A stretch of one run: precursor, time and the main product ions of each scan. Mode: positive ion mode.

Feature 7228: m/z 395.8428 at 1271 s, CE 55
peaks = {
    99.3172: 999,
    89.7556: 976,
    116.9560: 911,
    104.3877: 899,
    210.2206: 879,
    248.9902: 819,
    77.8397: 817,
    103.4308: 803,
    69.5095: 790,
    57.3001: 711
}

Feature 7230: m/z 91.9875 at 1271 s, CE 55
peaks = {
    88.0769: 999,
    82.6201: 977,
    51.1817: 899,
    50.2203: 894,
    55.1226: 893
}

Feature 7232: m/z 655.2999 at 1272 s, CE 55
peaks = {
    468.8997: 999,
    638.5884: 990,
    91.9879: 976,
    556.0980: 971,
    393.0898: 961,
    195.0834: 949,
    65.9128: 895
}

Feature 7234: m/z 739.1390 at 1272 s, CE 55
peaks = {
    144.0398: 999,
    428.2637: 820,
    536.8845: 799,
    278.7565: 716
}

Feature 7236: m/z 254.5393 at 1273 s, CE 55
peaks = {
    113.0754: 999,
    102.8911: 997,
    69.0121: 969,
    68.0920: 963,
    84.9766: 947
}

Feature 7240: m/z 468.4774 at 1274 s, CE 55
peaks = {
    232.8902: 999,
    57.9356: 826,
    124.2725: 532,
    70.2270: 441,
    280.1967: 434,
    83.1776: 407
}

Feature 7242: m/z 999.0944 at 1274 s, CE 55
peaks = {
    187.8972: 999,
    635.9728: 992,
    766.7338: 975,
    122.0527: 958,
    598.3008: 933,
    720.6682: 872,
    504.3336: 855,
    158.1675: 832,
    846.2716: 816,
    83.9145: 740
}

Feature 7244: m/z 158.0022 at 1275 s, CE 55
peaks = {
    128.8711: 999,
    74.6921: 966,
    57.2868: 871,
    117.5284: 857,
    53.9852: 663
}

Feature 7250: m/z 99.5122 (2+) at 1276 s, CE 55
peaks = {
    94.4390: 999,
    119.2899: 935,
    50.2638: 697
}

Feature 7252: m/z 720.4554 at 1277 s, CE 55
peaks = {
    567.6158: 999,
    484.5223: 901,
    404.0398: 881,
    138.0949: 762,
    114.8653: 735
}

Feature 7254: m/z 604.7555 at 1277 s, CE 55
peaks = {
    377.9224: 999,
    407.3800: 901,
    353.7104: 887,
    52.0613: 753
}

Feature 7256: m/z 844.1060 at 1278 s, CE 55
peaks = {
    570.6615: 999,
    626.8422: 827,
    378.2565: 733,
    98.9141: 616
}

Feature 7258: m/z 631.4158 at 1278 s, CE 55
peaks = {
    133.6343: 999,
    507.8513: 953,
    115.0603: 921,
    62.8655: 919,
    245.5087: 890,
    84.4814: 872,
    128.5750: 870,
    133.6446: 869,
    153.6616: 844
}

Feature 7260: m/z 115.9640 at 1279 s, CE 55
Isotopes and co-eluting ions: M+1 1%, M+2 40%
peaks = {
    97.0079: 999,
    93.0370: 831,
    75.0267: 429,
    74.9381: 320,
    78.9976: 220,
    57.9356: 150,
    73.9304: 131,
    55.0551: 124,
    92.9485: 114,
    75.9257: 81
}

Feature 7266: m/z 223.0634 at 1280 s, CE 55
peaks = {
    149.1852: 999,
    155.0062: 946,
    97.0649: 836,
    60.8862: 815
}

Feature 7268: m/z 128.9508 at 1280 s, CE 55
peaks = {
    63.7448: 999,
    120.9422: 942,
    90.2457: 923,
    73.2662: 901,
    113.4788: 888,
    64.4376: 833,
    58.5142: 746,
    57.2193: 741,
    61.0096: 703,
    60.1045: 692
}

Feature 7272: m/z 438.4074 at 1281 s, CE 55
peaks = {
    117.9519: 999,
    57.9355: 930,
    117.9414: 864,
    130.9432: 739
}

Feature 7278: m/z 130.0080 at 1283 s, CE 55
peaks = {
    88.1125: 999,
    97.0079: 677,
    55.9352: 354,
    78.9975: 145,
    71.9299: 134,
    120.0237: 99,
    60.9873: 83,
    89.9403: 72,
    107.9506: 67,
    72.9378: 55
}

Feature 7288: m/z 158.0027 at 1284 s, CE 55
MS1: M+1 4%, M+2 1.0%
peaks = {
    97.0079: 999,
    125.0025: 461,
    55.9352: 429,
    78.9976: 285,
    72.9378: 206,
    106.9921: 197,
    128.9507: 89,
    90.9480: 74,
    71.9300: 52,
    146.9612: 41
}

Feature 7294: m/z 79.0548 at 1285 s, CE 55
peaks = {
    66.9701: 999,
    74.0677: 965,
    66.7106: 928,
    73.9349: 913,
    74.0216: 903,
    56.8885: 894,
    74.3006: 831
}

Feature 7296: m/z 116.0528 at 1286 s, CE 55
peaks = {
    72.1781: 999,
    60.5119: 934,
    71.9776: 910
}

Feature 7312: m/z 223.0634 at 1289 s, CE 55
peaks = {
    150.1425: 999,
    114.6644: 948,
    89.9646: 934
}

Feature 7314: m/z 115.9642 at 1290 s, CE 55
peaks = {
    84.9940: 999,
    71.0172: 821,
    75.3553: 806,
    68.0463: 794,
    76.6813: 793,
    55.3746: 786,
    72.5716: 712
}

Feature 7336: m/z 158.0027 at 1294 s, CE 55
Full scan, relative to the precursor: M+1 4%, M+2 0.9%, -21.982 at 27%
peaks = {
    65.4753: 999,
    87.2679: 959,
    61.5541: 956,
    50.9507: 882,
    50.7184: 866,
    58.4960: 838,
    54.9502: 834
}

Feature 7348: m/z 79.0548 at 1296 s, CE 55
peaks = {
    73.6255: 999,
    52.8362: 990,
    56.4298: 932
}

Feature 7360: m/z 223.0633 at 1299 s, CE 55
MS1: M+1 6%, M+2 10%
peaks = {
    164.0640: 999,
    109.9902: 929,
    127.9745: 836,
    116.0786: 826
}

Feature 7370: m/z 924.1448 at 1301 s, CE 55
peaks = {
    102.8258: 999,
    294.0916: 983,
    64.6939: 965,
    83.5561: 943,
    74.2605: 914
}

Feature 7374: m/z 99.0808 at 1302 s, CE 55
peaks = {
    95.1905: 999,
    66.3910: 802,
    56.5390: 780
}

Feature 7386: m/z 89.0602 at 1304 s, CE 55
peaks = {
    85.9562: 999,
    73.9927: 936,
    76.1068: 918,
    54.0163: 911,
    87.0404: 901,
    87.1065: 873,
    80.9844: 853,
    67.0712: 852,
    80.9928: 831,
    70.0464: 792
}

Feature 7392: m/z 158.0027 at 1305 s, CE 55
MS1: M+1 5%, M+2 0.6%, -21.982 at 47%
peaks = {
    97.0080: 999,
    55.9353: 703,
    72.9378: 390,
    125.0026: 373,
    78.9976: 370,
    106.9922: 185,
    90.9482: 141,
    128.9508: 120,
    71.9300: 86,
    89.9403: 78
}

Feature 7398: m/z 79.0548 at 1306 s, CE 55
peaks = {
    72.9515: 999,
    59.8810: 899,
    57.0574: 873
}

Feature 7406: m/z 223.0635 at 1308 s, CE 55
peaks = {
    209.0113: 999,
    91.0578: 400,
    73.0474: 305,
    210.0118: 147,
    169.0342: 127,
    214.9853: 50,
    207.0320: 43,
    75.0266: 36
}

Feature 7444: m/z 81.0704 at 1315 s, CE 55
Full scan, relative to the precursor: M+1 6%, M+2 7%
peaks = {
    77.2005: 999,
    78.7770: 979,
    70.1198: 893,
    65.8077: 871,
    73.4635: 841,
    63.2842: 799,
    55.9734: 783,
    51.6968: 779,
    57.0582: 735
}

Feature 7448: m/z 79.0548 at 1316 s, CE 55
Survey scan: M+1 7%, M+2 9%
peaks = {
    79.0548: 999,
    53.0394: 281,
    77.0392: 52,
    63.9985: 35,
    55.0187: 17,
    51.0237: 12,
    57.9356: 10,
    61.0114: 10,
    72.9377: 9,
    54.0428: 9
}

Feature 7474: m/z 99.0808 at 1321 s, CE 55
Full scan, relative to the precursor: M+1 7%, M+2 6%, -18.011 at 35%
peaks = {
    81.2631: 999,
    59.1023: 889,
    66.3965: 857,
    61.5759: 837,
    64.7818: 812,
    55.3656: 761,
    61.3131: 759,
    53.8687: 738
}

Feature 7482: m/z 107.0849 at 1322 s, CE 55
peaks = {
    88.7177: 999,
    98.8525: 972,
    87.7476: 913
}

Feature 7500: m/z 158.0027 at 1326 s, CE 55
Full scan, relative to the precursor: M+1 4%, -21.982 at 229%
peaks = {
    97.0080: 999,
    55.9352: 840,
    125.0025: 472,
    72.9378: 428,
    78.9976: 256,
    106.9922: 198,
    90.9481: 197,
    128.9507: 182,
    146.9612: 115,
    71.9300: 88
}

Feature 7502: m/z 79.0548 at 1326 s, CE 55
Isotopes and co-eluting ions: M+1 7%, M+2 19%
peaks = {
    57.9407: 999,
    55.1544: 948
}

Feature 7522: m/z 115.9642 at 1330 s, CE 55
peaks = {
    93.0371: 999,
    75.0267: 374,
    97.0079: 279,
    55.0551: 142,
    74.9381: 89,
    59.0500: 73,
    78.9976: 48,
    62.9904: 38,
    57.9356: 34
}

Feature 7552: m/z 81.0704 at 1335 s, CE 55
peaks = {
    62.4625: 999,
    51.1474: 939,
    52.0098: 876,
    56.6641: 862
}

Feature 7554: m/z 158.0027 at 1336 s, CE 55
peaks = {
    79.4566: 999,
    85.8836: 949,
    96.4169: 938,
    56.6031: 806,
    56.1164: 778
}

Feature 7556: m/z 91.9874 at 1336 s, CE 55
peaks = {
    63.9923: 999,
    70.6785: 873,
    65.2959: 760,
    52.8510: 717,
    51.7840: 715
}

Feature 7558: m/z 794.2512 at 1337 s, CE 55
peaks = {
    728.6911: 999,
    126.3787: 891,
    78.4686: 827,
    82.5642: 773,
    81.0081: 725,
    117.9480: 722,
    86.8559: 701,
    56.3201: 700,
    100.3402: 693,
    91.3816: 692
}

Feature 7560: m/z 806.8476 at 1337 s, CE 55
peaks = {
    138.1793: 999,
    164.9243: 973,
    127.1095: 896,
    84.8756: 787
}

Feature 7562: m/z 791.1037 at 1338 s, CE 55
peaks = {
    201.8724: 999,
    658.5437: 962,
    777.1403: 937,
    231.7670: 929,
    466.9026: 928,
    188.8322: 901,
    329.0573: 900,
    456.2163: 874,
    217.9767: 843,
    239.7636: 832
}

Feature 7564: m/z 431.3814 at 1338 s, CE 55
peaks = {
    207.1568: 999,
    66.8602: 724,
    59.9166: 686
}

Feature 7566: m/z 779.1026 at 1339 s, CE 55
peaks = {
    134.1529: 999,
    82.0059: 992,
    93.1018: 917,
    108.0549: 846,
    63.9920: 829,
    58.9326: 668
}

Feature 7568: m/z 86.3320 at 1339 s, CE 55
peaks = {
    80.0877: 999,
    58.3777: 870,
    64.4489: 864,
    60.3630: 814
}

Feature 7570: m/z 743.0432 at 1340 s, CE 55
peaks = {
    474.3508: 999,
    129.0288: 996,
    383.0263: 990,
    246.7580: 968,
    222.9738: 940,
    117.0025: 913,
    245.8270: 885,
    93.0455: 870
}

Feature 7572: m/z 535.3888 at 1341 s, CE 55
peaks = {
    244.7288: 999,
    204.6228: 897,
    169.6501: 814,
    89.5148: 783,
    163.3147: 761,
    53.4153: 647
}

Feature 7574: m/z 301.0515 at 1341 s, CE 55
peaks = {
    124.0509: 999,
    62.0598: 929,
    77.9821: 792,
    223.0771: 770,
    50.0520: 739,
    114.1077: 710,
    66.0780: 664
}

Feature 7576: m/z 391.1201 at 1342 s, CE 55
peaks = {
    112.6504: 999,
    304.0608: 896,
    77.4460: 726,
    59.7240: 708,
    79.5460: 699,
    54.0300: 662,
    63.7056: 662
}

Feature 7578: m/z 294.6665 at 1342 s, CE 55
peaks = {
    244.5824: 999,
    166.3091: 961,
    61.1248: 940,
    104.4730: 914,
    245.6300: 871,
    80.3147: 800,
    83.2723: 784,
    70.1924: 782,
    82.6381: 746,
    85.9098: 682
}

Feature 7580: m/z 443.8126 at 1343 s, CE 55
peaks = {
    194.0826: 999,
    337.0879: 957,
    359.2970: 870,
    259.3233: 864,
    149.8423: 806
}

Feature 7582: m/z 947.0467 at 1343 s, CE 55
peaks = {
    471.3066: 999,
    910.6951: 999,
    269.1552: 972,
    581.1453: 893,
    192.9175: 813,
    173.0732: 802
}

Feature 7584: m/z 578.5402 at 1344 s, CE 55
peaks = {
    198.9265: 999,
    187.2379: 810,
    168.8746: 795,
    194.0451: 767,
    63.9856: 714,
    74.0770: 685
}

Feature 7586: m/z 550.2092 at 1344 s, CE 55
peaks = {
    204.1592: 999,
    83.0422: 939,
    76.1939: 895,
    71.7364: 861,
    151.1484: 856,
    75.2161: 788,
    96.8413: 788,
    101.6874: 766,
    107.8139: 750
}

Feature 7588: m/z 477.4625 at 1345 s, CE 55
peaks = {
    463.0057: 999,
    376.3962: 958,
    329.7696: 897,
    124.0836: 811,
    354.8871: 806,
    74.0987: 767
}

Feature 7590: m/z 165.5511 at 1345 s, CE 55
peaks = {
    109.1712: 999,
    85.5343: 707
}

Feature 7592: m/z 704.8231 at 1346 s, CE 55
peaks = {
    689.3727: 999,
    174.9011: 901,
    463.5593: 869,
    70.5109: 770,
    63.6783: 748,
    53.4402: 728,
    152.5560: 702,
    55.3020: 699
}

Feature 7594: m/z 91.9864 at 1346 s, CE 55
peaks = {
    80.6332: 999,
    82.2049: 989,
    75.0591: 970,
    52.2968: 895,
    59.5327: 893,
    57.4052: 827
}

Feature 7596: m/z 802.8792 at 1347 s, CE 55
peaks = {
    656.9310: 999,
    71.8379: 927,
    74.5182: 918,
    70.6302: 916,
    126.4562: 802,
    80.3545: 800,
    199.6796: 800,
    84.2040: 796,
    124.5728: 760,
    181.2984: 695
}

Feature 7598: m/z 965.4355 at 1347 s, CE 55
peaks = {
    789.2356: 999,
    891.3505: 940,
    901.6992: 937,
    809.0189: 917,
    731.0539: 852,
    779.3038: 850,
    125.8736: 771,
    134.1786: 757
}

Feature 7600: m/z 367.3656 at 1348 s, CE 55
peaks = {
    153.7037: 999,
    255.4976: 972,
    113.1483: 855,
    71.4897: 849,
    52.8888: 800,
    63.0352: 756
}

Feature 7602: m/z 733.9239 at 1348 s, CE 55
peaks = {
    628.9194: 999,
    385.4767: 871,
    125.8493: 857,
    65.0896: 851,
    113.1395: 823,
    62.0557: 697
}

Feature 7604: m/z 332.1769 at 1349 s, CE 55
peaks = {
    247.0632: 999,
    307.8665: 942,
    118.2755: 837,
    100.9731: 796,
    86.3817: 735,
    116.6752: 725
}

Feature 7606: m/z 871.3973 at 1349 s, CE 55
peaks = {
    644.3412: 999,
    127.1697: 996,
    662.6840: 955,
    134.0338: 845,
    290.7064: 845,
    97.8772: 771
}

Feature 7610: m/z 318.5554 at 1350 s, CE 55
peaks = {
    174.9117: 999,
    216.4288: 944,
    67.0850: 848,
    226.4523: 846,
    52.4450: 838,
    98.7276: 829,
    59.2510: 747
}

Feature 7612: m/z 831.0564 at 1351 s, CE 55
peaks = {
    500.0820: 999,
    723.5189: 994,
    179.9244: 945,
    265.1530: 933,
    95.1137: 932,
    61.0418: 881,
    68.9958: 823
}

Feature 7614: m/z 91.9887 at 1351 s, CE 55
peaks = {
    73.6205: 999,
    83.8394: 905,
    57.9311: 810
}

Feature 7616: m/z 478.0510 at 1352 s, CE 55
peaks = {
    378.1997: 999,
    281.0973: 983,
    256.0354: 928,
    164.1519: 880
}

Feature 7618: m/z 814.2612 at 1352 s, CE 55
peaks = {
    88.9904: 999,
    442.8420: 955,
    72.9100: 830,
    93.9777: 805,
    83.0255: 792
}

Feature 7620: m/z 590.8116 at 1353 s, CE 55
peaks = {
    491.2312: 999,
    458.6716: 958,
    174.0165: 804,
    245.2533: 772,
    168.9122: 764,
    197.1801: 747
}

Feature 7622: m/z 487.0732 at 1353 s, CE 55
peaks = {
    143.8311: 999,
    196.0196: 934,
    296.7699: 924,
    263.0530: 868
}

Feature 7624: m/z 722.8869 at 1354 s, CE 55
peaks = {
    136.1696: 999,
    609.1766: 972,
    550.7862: 965,
    73.0316: 744
}

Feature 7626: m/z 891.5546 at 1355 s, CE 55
peaks = {
    681.2122: 999,
    452.2808: 859,
    579.3539: 833,
    164.7636: 724,
    182.3776: 723,
    175.6431: 692,
    163.3558: 667,
    113.6222: 636
}

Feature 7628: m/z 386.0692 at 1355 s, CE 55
peaks = {
    82.6589: 999,
    303.1014: 983,
    283.1732: 912,
    161.1705: 896,
    75.1109: 884,
    126.6325: 879,
    58.8339: 849,
    107.5529: 827,
    52.3111: 769
}

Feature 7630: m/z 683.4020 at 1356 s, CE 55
peaks = {
    613.6936: 999,
    157.1601: 782,
    395.7421: 718,
    61.9242: 694
}

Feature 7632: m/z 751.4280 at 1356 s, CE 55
peaks = {
    414.7333: 999,
    336.9650: 962,
    97.8734: 942,
    638.9280: 931,
    106.1120: 879,
    147.0936: 858,
    120.0132: 849
}

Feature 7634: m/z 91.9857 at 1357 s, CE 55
peaks = {
    84.9504: 999,
    79.3500: 942,
    63.8693: 899
}

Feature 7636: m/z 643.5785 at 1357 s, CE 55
peaks = {
    278.9900: 999,
    245.5124: 996,
    66.1868: 979,
    160.3085: 975,
    81.9197: 916,
    348.0992: 908,
    84.8111: 879,
    216.7315: 857
}

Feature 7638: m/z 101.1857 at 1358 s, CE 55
peaks = {
    92.8286: 999,
    71.7401: 997,
    71.8575: 911,
    98.8526: 909,
    54.6881: 825,
    56.3169: 795
}

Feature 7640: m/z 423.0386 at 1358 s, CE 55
peaks = {
    419.3509: 999,
    67.1116: 848,
    71.2250: 842,
    121.6165: 774,
    105.1914: 773,
    120.3094: 767,
    70.6113: 739,
    86.0400: 674,
    50.2780: 635,
    53.2041: 632
}

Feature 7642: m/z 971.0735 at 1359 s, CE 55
peaks = {
    596.8510: 999,
    282.9063: 938,
    230.9710: 876,
    622.6707: 852,
    133.9885: 763
}

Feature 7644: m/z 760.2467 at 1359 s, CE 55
peaks = {
    200.2310: 999,
    269.2375: 869,
    429.7299: 845,
    178.9504: 770,
    71.9853: 748
}

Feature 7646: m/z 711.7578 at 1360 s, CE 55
peaks = {
    644.8751: 999,
    446.2827: 978,
    609.2015: 894,
    358.8578: 774,
    58.0358: 674
}

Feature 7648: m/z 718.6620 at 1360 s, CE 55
peaks = {
    394.9778: 999,
    430.1047: 880,
    313.2652: 811,
    198.1956: 768,
    113.0071: 744
}

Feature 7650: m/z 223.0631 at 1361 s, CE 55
peaks = {
    146.5048: 999,
    106.1431: 898,
    125.7719: 894,
    112.3363: 845,
    51.1725: 807,
    53.0309: 789,
    59.6636: 718,
    54.4338: 718
}

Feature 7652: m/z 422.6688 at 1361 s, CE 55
peaks = {
    169.8267: 999,
    83.5271: 983,
    71.0282: 946,
    112.4701: 880,
    82.5628: 879,
    59.1567: 777
}

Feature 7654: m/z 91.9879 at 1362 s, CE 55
peaks = {
    79.3398: 999
}

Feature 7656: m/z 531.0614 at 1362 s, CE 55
peaks = {
    360.7096: 999,
    306.4864: 925,
    106.0080: 846,
    292.5957: 843,
    168.7820: 835,
    50.7139: 819,
    51.6356: 807,
    250.5257: 797,
    75.2792: 794,
    96.8249: 738
}

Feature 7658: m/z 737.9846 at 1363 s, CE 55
peaks = {
    415.7603: 999,
    242.0765: 988,
    361.0471: 966,
    179.9968: 944,
    328.2289: 939,
    517.7317: 934,
    294.9795: 932,
    83.0745: 815
}

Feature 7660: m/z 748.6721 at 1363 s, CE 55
peaks = {
    287.4540: 999,
    639.3268: 935,
    95.6775: 917,
    177.6994: 886,
    60.5184: 860,
    73.1208: 852,
    129.4217: 802,
    130.4403: 796,
    143.8517: 793,
    81.6992: 792
}

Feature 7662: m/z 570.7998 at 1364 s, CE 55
peaks = {
    384.0475: 999,
    273.1823: 984,
    312.1592: 982,
    266.7456: 933,
    126.8992: 892
}

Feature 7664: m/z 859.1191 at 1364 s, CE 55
peaks = {
    777.1960: 999,
    379.3480: 937,
    732.6328: 910,
    338.0412: 805,
    335.1247: 721
}

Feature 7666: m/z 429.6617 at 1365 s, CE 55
peaks = {
    415.8714: 999,
    329.9146: 969,
    288.1847: 947,
    146.1571: 893
}

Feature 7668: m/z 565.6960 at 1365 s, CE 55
peaks = {
    277.2150: 999,
    337.1835: 912,
    360.7950: 860,
    75.0501: 839,
    502.4146: 814,
    334.9564: 769
}

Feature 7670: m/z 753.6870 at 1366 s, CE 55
peaks = {
    269.4620: 999,
    510.7391: 954,
    229.3070: 872,
    97.9390: 857,
    87.8601: 773,
    59.9192: 733,
    55.1069: 676
}

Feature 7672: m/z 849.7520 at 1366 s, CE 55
peaks = {
    542.4938: 999,
    568.0208: 982,
    171.0613: 928,
    112.0697: 875,
    335.0964: 863
}

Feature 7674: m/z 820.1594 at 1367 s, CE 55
peaks = {
    82.9171: 999,
    354.0006: 848,
    191.8245: 793,
    99.8712: 784,
    138.9391: 759,
    141.8772: 748,
    58.0039: 595
}

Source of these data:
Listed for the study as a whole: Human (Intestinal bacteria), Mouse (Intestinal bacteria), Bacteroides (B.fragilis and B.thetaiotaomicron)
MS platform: Thermo Q-Exactive HF
Sample: method: Fmoc-derivatization-LC-HRMS; time: 24 h; material: microbial cells; treatment: 13C-labelled inulin tracer; sample source: Human feces
Data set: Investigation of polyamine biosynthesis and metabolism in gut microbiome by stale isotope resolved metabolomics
